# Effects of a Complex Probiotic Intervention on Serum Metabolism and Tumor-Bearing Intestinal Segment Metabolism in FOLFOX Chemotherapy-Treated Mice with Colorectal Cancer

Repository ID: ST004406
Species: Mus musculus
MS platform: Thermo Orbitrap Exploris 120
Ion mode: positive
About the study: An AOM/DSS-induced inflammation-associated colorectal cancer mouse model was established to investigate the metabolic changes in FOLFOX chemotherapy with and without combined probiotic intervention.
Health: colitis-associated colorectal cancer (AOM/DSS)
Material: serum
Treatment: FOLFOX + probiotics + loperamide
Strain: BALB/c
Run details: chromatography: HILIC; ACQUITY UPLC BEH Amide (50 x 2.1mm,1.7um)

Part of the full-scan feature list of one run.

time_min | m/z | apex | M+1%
0.81 | 818.629 | 1.8e5 | -
0.81 | 533.286 | 1.8e5 | -
0.81 | 413.337 | 1.4e5 | -
0.81 | 600.468 | 1.3e5 | -
0.81 | 672.525 | 1.2e5 | -
0.81 | 867.542 | 1.2e5 | -
0.81 | 802.629 | 1.2e5 | -
0.81 | 121.032 | 1.2e5 | -
0.82 | 865.528 | 2.1e5 | 48
0.82 | 129.102 | 1.3e5 | -
0.82 | 173.067 | 1.2e5 | -
0.83 | 317.211 | 2.3e5 | -
0.83 | 771.486 | 1.9e5 | -
0.83 | 909.534 | 1.9e5 | 49
0.83 | 70.065 | 1.6e5 | -
0.83 | 228.196 | 1.5e5 | -
0.83 | 929.504 | 1.1e5 | -
0.83 | 388.269 | 1.1e5 | -
0.84 | 149.071 | 3.1e5 | -
0.84 | 301.216 | 2.2e5 | -
0.84 | 219.095 | 2.1e5 | -
0.84 | 510.290 | 1.5e5 | -
0.84 | 789.552 | 1.3e5 | -
0.84 | 393.204 | 1.1e5 | -
0.84 | 283.175 | 1.1e5 | -
0.85 | 86.096 | 1.6e6 | -
0.85 | 175.082 | 7.0e5 | -
0.85 | 83.060 | 6.5e5 | -
0.85 | 197.064 | 4.1e5 | -
0.85 | 110.071 | 3.1e5 | -
0.85 | 180.088 | 2.9e5 | -
0.85 | 237.148 | 2.3e5 | -
0.85 | 112.059 | 2.2e5 | -
0.85 | 132.987 | 1.7e5 | -
0.85 | 333.206 | 1.7e5 | -
0.85 | 209.023 | 1.6e5 | -
0.85 | 400.306 | 1.6e5 | -
0.85 | 148.961 | 1.6e5 | -
0.85 | 213.038 | 1.5e5 | -
0.85 | 377.230 | 1.4e5 | -
0.85 | 227.994 | 1.2e5 | -
0.85 | 519.404 | 1.2e5 | -
0.85 | 115.050 | 1.1e5 | -
0.85 | 184.003 | 1.0e5 | -
0.85 | 109.059 | 9.9e4 | -
0.85 | 195.123 | 8.2e4 | -
0.86 | 402.358 | 4.1e5 | -
0.86 | 146.980 | 3.4e5 | -
0.86 | 750.564 | 3.2e5 | 56
0.86 | 103.050 | 2.8e5 | -
0.86 | 102.091 | 2.2e5 | -
0.86 | 312.217 | 1.7e5 | -
0.86 | 270.112 | 1.6e5 | -
0.86 | 235.119 | 1.3e5 | -
0.86 | 525.374 | 1.2e5 | -
0.86 | 128.107 | 9.4e4 | -
0.86 | 123.055 | 8.4e4 | -
0.87 | 144.982 | 7.0e5 | -
0.87 | 97.040 | 2.8e5 | -
0.87 | 143.081 | 1.7e5 | -
0.89 | 493.292 | 2.9e5 | -
0.89 | 253.093 | 2.3e5 | -
0.89 | 678.470 | 1.9e5 | -
0.89 | 202.216 | 1.6e5 | -
0.89 | 128.071 | 1.4e5 | -
0.89 | 492.280 | 1.2e5 | -
0.89 | 430.377 | 1.2e5 | -
0.90 | 213.059 | 4.9e5 | -
0.90 | 140.118 | 4.6e5 | -
0.90 | 154.097 | 4.1e5 | -
0.90 | 191.077 | 2.9e5 | -
0.90 | 416.301 | 2.8e5 | -
0.90 | 229.033 | 2.3e5 | -
0.90 | 287.077 | 1.8e5 | -
0.90 | 326.080 | 1.6e5 | -
0.90 | 258.108 | 1.6e5 | -
0.90 | 794.625 | 1.4e5 | -
0.90 | 141.102 | 8.0e4 | -
0.90 | 527.435 | 7.9e4 | -
0.90 | 885.549 | 7.7e4 | -
0.91 | 509.288 | 5.0e5 | -
0.91 | 393.225 | 3.2e5 | -
0.91 | 512.306 | 1.0e5 | -
0.91 | 803.630 | 9.9e4 | -
0.91 | 788.517 | 8.1e4 | -
0.92 | 137.046 | 7.5e5 | -
0.92 | 457.023 | 5.8e5 | 16
0.92 | 441.049 | 4.2e5 | -
0.92 | 822.537 | 3.0e5 | 48
0.92 | 873.559 | 2.6e5 | 43
0.92 | 258.984 | 2.2e5 | -
0.92 | 274.958 | 1.8e5 | -
0.92 | 531.270 | 1.7e5 | -
0.92 | 473.266 | 1.7e5 | -
0.92 | 472.997 | 1.5e5 | -
0.92 | 300.253 | 1.5e5 | -
0.92 | 907.528 | 1.3e5 | -
0.92 | 760.510 | 9.7e4 | -
0.92 | 433.284 | 9.7e4 | -
0.92 | 316.042 | 9.5e4 | -
